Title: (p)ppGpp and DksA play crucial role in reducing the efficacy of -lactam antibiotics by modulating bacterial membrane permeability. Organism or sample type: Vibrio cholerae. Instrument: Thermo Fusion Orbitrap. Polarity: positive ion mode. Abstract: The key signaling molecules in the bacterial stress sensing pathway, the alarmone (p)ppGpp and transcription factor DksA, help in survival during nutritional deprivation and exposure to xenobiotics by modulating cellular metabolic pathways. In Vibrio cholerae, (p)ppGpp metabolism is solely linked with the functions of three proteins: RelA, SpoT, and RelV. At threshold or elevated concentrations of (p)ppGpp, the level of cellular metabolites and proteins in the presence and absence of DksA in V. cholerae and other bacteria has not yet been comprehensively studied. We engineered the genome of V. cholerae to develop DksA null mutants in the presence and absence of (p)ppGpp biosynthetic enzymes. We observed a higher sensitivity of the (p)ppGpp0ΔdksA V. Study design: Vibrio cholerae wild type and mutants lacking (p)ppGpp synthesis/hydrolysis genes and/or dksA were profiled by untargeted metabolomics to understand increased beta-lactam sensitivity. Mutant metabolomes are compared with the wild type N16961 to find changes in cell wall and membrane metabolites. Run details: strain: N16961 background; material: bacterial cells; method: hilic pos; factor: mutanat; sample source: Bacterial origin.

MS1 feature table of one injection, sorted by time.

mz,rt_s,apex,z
553.369,6,4.8e3,-
955.199,11,6.5e3,-
178.123,11,4.8e3,-
360.735,11,4.6e3,-
849.590,13,5.0e3,-
491.268,13,4.3e3,-
860.534,15,5.4e3,-
371.256,17,4.6e3,-
936.266,17,4.6e3,-
780.811,17,4.5e3,-
702.413,19,4.4e3,-
915.337,20,4.3e3,-
988.107,22,5.6e3,-
629.490,22,4.4e3,-
388.342,24,5.7e3,-
532.533,24,5.2e3,-
257.247,24,4.5e3,-
182.032,24,4.4e3,-
175.133,26,8.2e3,-
299.054,26,4.8e3,-
262.180,27,4.9e3,-
894.407,27,4.5e3,-
532.440,27,4.4e3,-
886.494,29,6.4e3,-
891.449,29,5.9e3,-
144.138,29,4.6e3,-
139.050,29,4.6e3,-
326.254,29,4.3e3,-
760.220,31,5.5e3,-
538.163,31,5.2e3,-
680.398,33,4.4e3,-
382.670,33,4.3e3,-
318.879,34,5.6e3,-
721.393,34,5.1e3,-
112.076,34,5.0e3,-
306.300,36,5.5e3,-
139.070,36,5.4e3,-
778.814,36,5.2e3,-
873.478,38,5.1e3,-
754.926,40,4.5e3,-
204.928,42,5.8e3,-
502.265,42,5.0e3,-
118.094,42,4.7e3,-
978.125,42,4.6e3,-
310.847,42,4.3e3,-
522.597,43,5.6e3,-
444.405,43,5.2e3,-
372.319,43,5.2e3,-
850.551,43,4.9e3,-
169.037,43,4.8e3,-
124.923,43,4.6e3,-
860.534,43,4.5e3,-
629.489,43,4.3e3,-
941.293,45,5.7e3,-
314.799,45,4.8e3,-
343.225,45,4.7e3,-
329.173,47,5.6e3,-
550.629,47,4.7e3,-
113.060,47,4.5e3,-
190.823,49,5.2e3,-
553.369,49,4.4e3,-
655.316,54,6.4e4,-
663.454,54,5.9e4,-
509.255,54,4.1e4,-
563.207,54,2.1e4,-
347.316,54,1.6e4,-
508.319,54,1.6e4,-
385.272,54,1.5e4,-
408.369,56,6.2e4,-
452.395,56,5.7e4,-
758.533,56,5.4e4,-
357.240,56,5.3e4,-
401.267,56,5.2e4,-
730.502,56,4.5e4,-
539.276,56,4.1e4,-
406.234,56,3.5e4,-
678.507,56,3.4e4,-
770.474,56,3.2e4,-
519.179,56,2.9e4,-
750.188,56,2.8e4,3
708.517,56,2.6e4,-
777.539,58,5.6e4,-
706.502,58,5.4e4,-
636.399,58,5.4e4,-
603.535,58,3.8e4,-
583.304,58,3.4e4,-
787.475,58,3.2e4,-
744.487,58,2.4e4,-
600.469,58,1.7e4,-
495.441,59,5.6e4,-
311.258,59,3.4e4,-
741.466,59,2.7e4,-
672.767,59,2.4e4,-
725.468,61,6.6e4,-
474.321,61,1.3e4,-
583.878,63,4.2e4,-
376.350,65,5.7e4,-
390.239,65,5.5e4,-
430.209,65,4.6e4,-
284.295,65,4.0e4,-
